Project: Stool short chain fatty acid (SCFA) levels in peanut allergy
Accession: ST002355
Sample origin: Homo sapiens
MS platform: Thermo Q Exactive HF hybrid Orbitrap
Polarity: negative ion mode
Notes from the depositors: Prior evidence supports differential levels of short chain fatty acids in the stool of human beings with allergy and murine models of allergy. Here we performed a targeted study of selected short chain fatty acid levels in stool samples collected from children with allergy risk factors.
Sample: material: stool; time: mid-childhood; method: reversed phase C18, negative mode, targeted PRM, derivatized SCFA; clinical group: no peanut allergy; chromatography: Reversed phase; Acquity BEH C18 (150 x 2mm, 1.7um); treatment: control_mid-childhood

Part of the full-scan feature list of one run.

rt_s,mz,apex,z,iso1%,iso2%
241,213.1038,2.7e4,-,-,-
241,208.0723,2.5e4,-,-,-
241,258.0522,2.2e4,-,-,-
241,315.0737,2.1e4,-,-,-
241,343.1049,2.1e4,-,-,-
241,357.1208,1.9e4,-,-,-
241,179.0119,1.6e4,-,-,-
241,334.1209,1.4e4,-,-,-
243,311.8749,1.4e4,-,-,-
243,253.8267,1.2e4,-,-,-
243,388.8418,8.6e3,-,-,-
243,348.8591,2.7e4,-,-,-
243,388.8005,2.0e4,-,-,-
243,258.8566,1.5e4,-,-,-
243,172.8312,7.3e3,-,-,-
243,181.9312,7.1e3,-,-,-
244,281.0892,2.0e4,-,-,-
244,150.9335,2.0e4,-,-,-
244,249.0628,1.8e4,-,-,-
244,313.8720,1.3e4,-,-,-
244,159.9810,8.4e3,-,-,-
244,194.9052,2.4e4,-,-,-
244,269.8450,1.9e4,-,-,-
244,190.9751,1.4e4,-,-,-
244,263.8554,1.3e4,-,-,-
244,204.9364,1.2e4,-,-,-
244,181.8382,8.8e3,-,-,-
244,248.8997,8.3e3,-,-,-
244,162.9326,7.7e3,-,-,-
244,289.9370,7.6e3,-,-,-
245,235.9920,2.1e4,-,-,-
245,320.8643,1.7e4,-,-,-
245,207.9853,1.6e4,-,-,-
245,266.8546,1.2e4,-,-,-
245,256.8219,1.1e4,-,-,-
245,288.8588,1.1e4,-,-,-
245,172.9571,2.2e4,-,-,-
245,358.8413,1.9e4,-,-,-
245,252.8834,1.7e4,-,-,-
245,211.9178,1.7e4,-,-,-
245,223.8477,1.5e4,-,-,-
245,280.8249,1.1e4,-,-,-
245,290.8724,1.1e4,-,-,-
245,266.9477,8.8e3,-,-,-
245,171.8299,2.7e4,-,-,-
245,166.8937,2.2e4,-,-,-
245,294.8306,1.6e4,-,-,-
245,314.8740,1.3e4,-,-,-
245,241.9135,8.1e3,-,-,-
245,192.8802,7.8e3,-,-,-
246,217.8536,2.1e4,-,-,-
246,416.8469,1.6e4,-,-,-
246,281.9141,1.5e4,-,-,-
246,230.9086,1.8e4,-,-,-
246,198.8942,1.5e4,-,-,-
246,237.9073,1.2e4,-,-,-
246,318.8749,1.1e4,-,-,-
246,183.9125,1.1e4,-,-,-
246,209.9290,8.5e3,-,-,-
246,224.9210,2.5e4,-,-,-
246,223.9017,2.3e4,-,-,-
246,236.8776,1.9e4,-,-,-
246,208.8244,1.8e4,-,-,-
246,154.8678,1.6e4,-,-,-
246,320.8909,1.3e4,-,-,-
246,353.8566,1.3e4,-,-,-
246,323.8726,1.2e4,-,-,-
246,316.8488,1.1e4,-,-,-
246,257.8464,9.6e3,-,-,-
247,392.8464,1.5e4,-,-,-
247,200.8802,1.4e4,-,-,-
247,161.9127,1.2e4,-,-,-
247,359.8712,1.2e4,-,-,-
247,210.9207,9.2e3,-,-,-
247,341.9057,8.9e3,-,-,-
247,300.9192,8.6e3,-,-,-
247,169.9067,8.5e3,-,-,-
247,375.8623,7.6e3,-,-,-
247,222.9027,7.3e3,-,-,-
247,377.8438,2.6e4,-,-,-
247,209.9184,2.0e4,-,-,-
247,321.9035,1.9e4,-,-,-
247,269.9259,1.4e4,-,-,-
247,387.8340,1.2e4,-,-,-
247,287.9128,9.2e3,-,-,-
247,161.9248,8.9e3,-,-,-
247,273.8845,8.4e3,-,-,-
247,156.8648,8.0e3,-,-,-
247,236.9439,7.5e3,-,-,-
247,332.8468,1.7e4,-,-,-
247,340.8595,1.6e4,-,-,-
247,220.9497,1.3e4,-,-,-
247,258.8189,1.2e4,-,-,-
247,186.9136,1.1e4,-,-,-
247,286.8411,8.9e3,-,-,-
247,173.8845,6.9e3,-,-,-
248,322.8867,2.7e4,-,-,-
248,220.8487,1.7e4,-,-,-
248,218.8685,1.2e4,-,-,-
248,214.8589,1.1e4,-,-,-
248,199.8505,1.0e4,-,-,-
248,211.9140,9.1e3,-,-,-
248,196.9404,8.1e3,-,-,-
248,265.8864,2.7e4,-,-,-
248,175.9237,2.1e4,-,-,-
248,379.8209,1.7e4,-,-,-
248,396.8912,1.6e4,-,-,-
248,175.8865,1.1e4,-,-,-
248,445.8315,1.1e4,-,-,-
248,390.8745,9.6e3,-,-,-
248,384.9355,9.3e3,-,-,-
248,181.8986,9.3e3,-,-,-
248,297.8460,8.7e3,-,-,-
248,233.9989,2.0e4,-,-,-
248,161.1002,1.6e4,-,-,-
248,262.8922,1.5e4,-,-,-
248,175.9296,1.3e4,-,-,-
248,240.9026,1.0e4,-,-,-
248,203.8790,7.5e3,-,-,-
248,174.9287,1.9e4,-,-,-
248,342.8550,1.5e4,-,-,-
248,243.9261,1.4e4,-,-,-
248,242.8871,1.2e4,-,-,-
248,242.8744,1.1e4,-,-,-
248,305.9179,9.2e3,-,-,-
248,217.0139,7.7e3,-,-,-
248,248.9185,7.0e3,-,-,-
249,321.9425,1.4e4,-,-,-
249,234.9291,1.3e4,-,-,-
249,283.9293,1.0e4,-,-,-
249,320.8711,7.9e3,-,-,-
249,156.9243,7.5e3,-,-,-
249,233.0065,2.6e4,-,-,-
249,299.9908,1.7e4,-,-,-
249,195.9065,1.6e4,-,-,-
249,195.9270,1.2e4,-,-,-
249,309.9133,1.1e4,-,-,-
249,181.8382,1.1e4,-,-,-
249,229.9875,8.9e3,-,-,-
249,192.9760,7.6e3,-,-,-
249,173.9665,6.9e3,-,-,-
249,255.8817,6.8e3,-,-,-
249,193.9315,2.7e4,-,-,-
249,309.8794,2.3e4,-,-,-
249,233.8559,2.0e4,-,-,-
249,201.9056,1.8e4,-,-,-
249,319.8096,1.6e4,-,-,-
249,308.8901,1.3e4,-,-,-
249,358.8102,1.3e4,-,-,-
249,301.8046,9.4e3,-,-,-
249,236.8573,8.8e3,-,-,-
249,289.9368,8.2e3,-,-,-
249,357.8574,1.5e4,-,-,-
249,324.8822,1.4e4,-,-,-
249,267.8869,1.3e4,-,-,-
249,174.8631,1.3e4,-,-,-
249,353.8566,1.2e4,-,-,-
249,443.8309,1.1e4,-,-,-
249,276.8794,1.0e4,-,-,-
249,236.9119,7.8e3,-,-,-
250,253.8192,1.5e4,-,-,-
250,307.9163,1.5e4,-,-,-
250,306.8591,1.2e4,-,-,-
250,200.8895,1.0e4,-,-,-
250,181.9312,9.8e3,-,-,-
250,234.8557,9.2e3,-,-,-
250,150.9154,8.2e3,-,-,-
250,313.8720,7.3e3,-,-,-
250,330.8992,2.0e4,-,-,-
250,186.8920,1.3e4,-,-,-
250,177.9401,1.1e4,-,-,-
250,268.8684,9.6e3,-,-,-
250,174.9138,8.2e3,-,-,-
250,255.9510,7.9e3,-,-,-
250,153.0296,7.1e3,-,-,-
250,226.9004,1.9e4,-,-,-
250,317.9450,1.7e4,-,-,-
250,195.9240,1.6e4,-,-,-
250,446.7661,1.1e4,-,-,-
250,167.0552,9.0e3,-,-,-
250,367.8150,8.1e3,-,-,-
251,226.8974,1.5e4,-,-,-
251,264.9093,1.5e4,-,-,-
251,366.8698,1.3e4,-,-,-
251,397.8259,1.2e4,-,-,-
251,212.9104,1.1e4,-,-,-
251,264.8892,1.0e4,-,-,-
251,159.9810,9.4e3,-,-,-
251,211.0467,9.3e3,-,-,-
251,319.9421,7.3e3,-,-,-
251,248.8997,6.7e3,-,-,-
251,207.8899,8.1e3,-,-,-
251,308.9980,1.2e4,-,-,-
251,301.8236,1.0e4,-,-,-
251,161.9248,9.5e3,-,-,-
251,369.8612,8.1e3,-,-,-
251,205.8919,7.8e3,-,-,-
251,159.8859,7.6e3,-,-,-
251,272.9210,1.5e4,-,-,-
251,257.8463,6.8e3,-,-,-
252,295.8817,1.3e4,-,-,-
252,247.8846,1.1e4,-,-,-
252,215.9044,1.0e4,-,-,-
252,286.8412,8.0e3,-,-,-
252,231.8535,1.3e4,-,-,-
252,266.8728,1.3e4,-,-,-
252,191.8671,1.2e4,-,-,-
252,342.8433,9.4e3,-,-,-
252,345.8642,9.3e3,-,-,-
252,327.8593,8.8e3,-,-,-
252,166.9424,8.6e3,-,-,-
252,171.9461,2.4e4,-,-,-
252,233.1221,2.0e4,-,-,-
252,155.9305,1.4e4,-,-,-
252,354.8580,9.6e3,-,-,-
252,323.9006,9.5e3,-,-,-
252,277.9366,7.7e3,-,-,-
252,206.9387,6.2e3,-,-,-
253,207.8773,2.1e4,-,-,-
253,358.8198,1.3e4,-,-,-
253,156.9148,1.2e4,-,-,-
253,196.9464,9.3e3,-,-,-
253,234.9291,9.2e3,-,-,-
253,227.9664,7.2e3,-,-,-
253,285.0004,6.7e3,-,-,-
253,278.8532,1.4e4,-,-,-
253,297.9005,7.6e3,-,-,-
253,269.9816,7.3e3,-,-,-
254,420.8595,1.5e4,-,-,-
254,259.8971,1.4e4,-,-,-
254,314.8506,2.1e4,-,-,-
254,359.8526,1.1e4,-,-,-
254,150.9459,1.1e4,-,-,-
254,171.0266,8.7e3,-,-,-
254,164.0457,7.5e3,-,-,-
254,287.0885,7.3e3,-,-,-
254,378.7785,1.9e4,-,-,-
254,199.8504,1.0e4,-,-,-
254,379.8394,9.8e3,-,-,-
254,203.8791,9.0e3,-,-,-
255,410.8125,1.4e4,-,-,-
255,196.9405,1.2e4,-,-,-
255,194.9324,1.1e4,-,-,-
255,187.8936,1.1e4,-,-,-
255,262.8958,7.8e3,-,-,-
255,424.8183,2.1e4,-,-,-
255,492.8056,8.7e3,-,-,-
255,210.8337,7.4e3,-,-,-
255,219.9308,1.6e4,-,-,-
255,174.8281,9.6e3,-,-,-
255,248.9185,9.1e3,-,-,-
255,236.8572,9.0e3,-,-,-
255,259.9336,8.8e3,-,-,-
255,273.0168,8.0e3,-,-,-
255,363.8694,8.0e3,-,-,-
255,211.9076,7.4e3,-,-,-
255,207.8771,2.0e4,-,-,-
255,218.9819,1.3e4,-,-,-
255,346.8018,1.0e4,-,-,-
255,276.9916,8.5e3,-,-,-
255,211.9139,7.8e3,-,-,-
255,312.8335,7.8e3,-,-,-
255,273.8845,7.3e3,-,-,-
256,157.9303,1.1e4,-,-,-
256,177.9401,8.9e3,-,-,-
256,179.8915,8.6e3,-,-,-
256,312.9085,8.5e3,-,-,-
256,303.9375,6.0e3,-,-,-
256,337.8889,1.3e4,-,-,-
256,273.9232,1.2e4,-,-,-
256,174.9140,9.4e3,-,-,-
256,276.8794,7.8e3,-,-,-
256,153.0296,7.0e3,-,-,-
256,289.9367,6.9e3,-,-,-
256,175.9679,6.3e3,-,-,-
256,247.9622,6.0e3,-,-,-
256,267.0098,9.0e3,-,-,-
256,257.8462,9.0e3,-,-,-
257,156.9866,7.3e3,-,-,-
257,165.0409,7.1e3,-,-,-
257,399.9199,1.9e4,-,-,-
257,216.8714,1.6e4,-,-,-
257,277.9366,8.9e3,-,-,-
257,301.8045,7.9e3,-,-,-
257,207.7828,7.5e3,-,-,-
257,235.0032,7.1e3,-,-,-
257,307.8905,1.9e4,-,-,-
257,272.9248,1.3e4,-,-,-
257,236.8871,1.3e4,-,-,-
257,353.8567,1.1e4,-,-,-
257,332.9321,1.0e4,-,-,-
257,243.9467,8.8e3,-,-,-
257,180.8612,7.1e3,-,-,-
258,283.9292,1.2e4,-,-,-
258,266.8546,9.0e3,-,-,-
258,156.9243,7.9e3,-,-,-
258,255.0260,7.7e3,-,-,-
258,369.9056,7.3e3,-,-,-
258,291.8836,1.9e4,-,-,-
258,234.9340,1.4e4,-,-,-
258,418.8459,1.0e4,-,-,-
258,255.8816,7.1e3,-,-,-
258,223.9176,1.0e4,-,-,-
258,359.8712,9.9e3,-,-,-
258,269.9816,8.4e3,-,-,-
258,155.8731,6.8e3,-,-,-
258,266.9238,6.7e3,-,-,-
258,329.9371,6.2e3,-,-,-
258,185.0812,5.9e3,-,-,-
258,281.0891,2.0e4,-,-,-
258,154.8975,9.0e3,-,-,-
258,174.9966,8.8e3,-,-,-
258,185.0060,8.1e3,-,-,-
258,207.8897,7.4e3,-,-,-
258,285.9268,6.9e3,-,-,-
259,227.9011,9.5e3,-,-,-
259,383.8569,6.3e3,-,-,-
259,202.9968,6.0e3,-,-,-
259,259.9095,7.1e3,-,-,-
259,261.8132,6.5e3,-,-,-
259,437.8483,6.0e3,-,-,-
259,266.8507,8.4e3,-,-,-
259,182.9879,7.7e3,-,-,-
259,367.9065,6.8e3,-,-,-
259,161.9248,6.6e3,-,-,-
260,207.8772,2.0e4,-,-,-
260,202.9284,1.3e4,-,-,-
260,174.8281,1.0e4,-,-,-
260,354.8580,7.5e3,-,-,-
260,205.7868,7.3e3,-,-,-
260,196.8525,6.0e3,-,-,-
260,341.9055,1.1e4,-,-,-
260,355.8935,1.0e4,-,-,-
260,174.9140,9.7e3,-,-,-
260,297.9006,7.5e3,-,-,-
260,235.9620,6.8e3,-,-,-
260,252.9958,6.0e3,-,-,-
260,175.9410,9.8e3,-,-,-
260,169.9066,9.6e3,-,-,-
260,235.0032,8.5e3,-,-,-
260,377.8576,8.3e3,-,-,-
260,171.0266,7.7e3,-,-,-
260,163.8460,1.7e4,-,-,-
260,231.8630,1.1e4,-,-,-
260,177.9401,8.0e3,-,-,-
260,167.0552,7.7e3,-,-,-
260,301.8234,7.4e3,-,-,-
261,301.9182,2.7e4,-,-,-
261,375.8779,1.6e4,-,-,-
261,291.8745,1.3e4,-,-,-
261,236.9118,7.7e3,-,-,-
261,176.8165,7.3e3,-,-,-
261,223.9017,2.7e4,-,-,-
261,333.8980,1.3e4,-,-,-
261,194.9052,8.4e3,-,-,-
261,207.8895,7.8e3,-,-,-
261,163.0391,7.5e3,-,-,-
261,248.8869,7.1e3,-,-,-
261,199.8505,7.6e3,-,-,-
261,492.8055,7.2e3,-,-,-
261,173.9955,7.1e3,-,-,-
261,390.8745,7.0e3,-,-,-
261,369.9056,8.6e3,-,-,-
262,239.8869,1.1e4,-,-,-
262,194.9324,9.1e3,-,-,-
262,375.8434,8.0e3,-,-,-
262,205.7866,7.7e3,-,-,-
262,154.8975,6.8e3,-,-,-
262,283.9468,2.1e4,-,-,-
262,207.8770,1.9e4,-,-,-
262,207.7828,8.9e3,-,-,-
262,312.8333,8.8e3,-,-,-
262,333.9296,8.4e3,-,-,-
262,297.8459,6.8e3,-,-,-
262,222.9052,6.0e3,-,-,-
263,204.9364,1.1e4,-,-,-
263,342.8432,1.0e4,-,-,-
263,239.1226,9.5e3,-,-,-
263,327.8593,8.3e3,-,-,-
263,225.8457,8.1e3,-,-,-
263,247.9621,8.0e3,-,-,-
263,327.8434,7.6e3,-,-,-
263,232.8585,7.1e3,-,-,-
263,168.0293,6.5e3,-,-,-
263,214.0482,6.2e3,-,-,-
263,277.9366,9.5e3,-,-,-
263,214.8589,7.2e3,-,-,-
263,286.9123,1.6e4,-,-,-
264,496.2315,1.4e4,-,-,-
264,196.9463,8.1e3,-,-,-
264,174.8277,7.9e3,-,-,-
264,159.9382,1.2e4,-,-,-
264,276.8794,8.7e3,-,-,-
264,446.7661,8.4e3,-,-,-
264,273.8845,8.0e3,-,-,-
264,172.8312,9.9e3,-,-,-
264,185.0060,9.3e3,-,-,-
264,287.9058,2.7e4,-,-,-
264,168.8354,2.4e4,-,-,-
264,353.8566,1.3e4,-,-,-
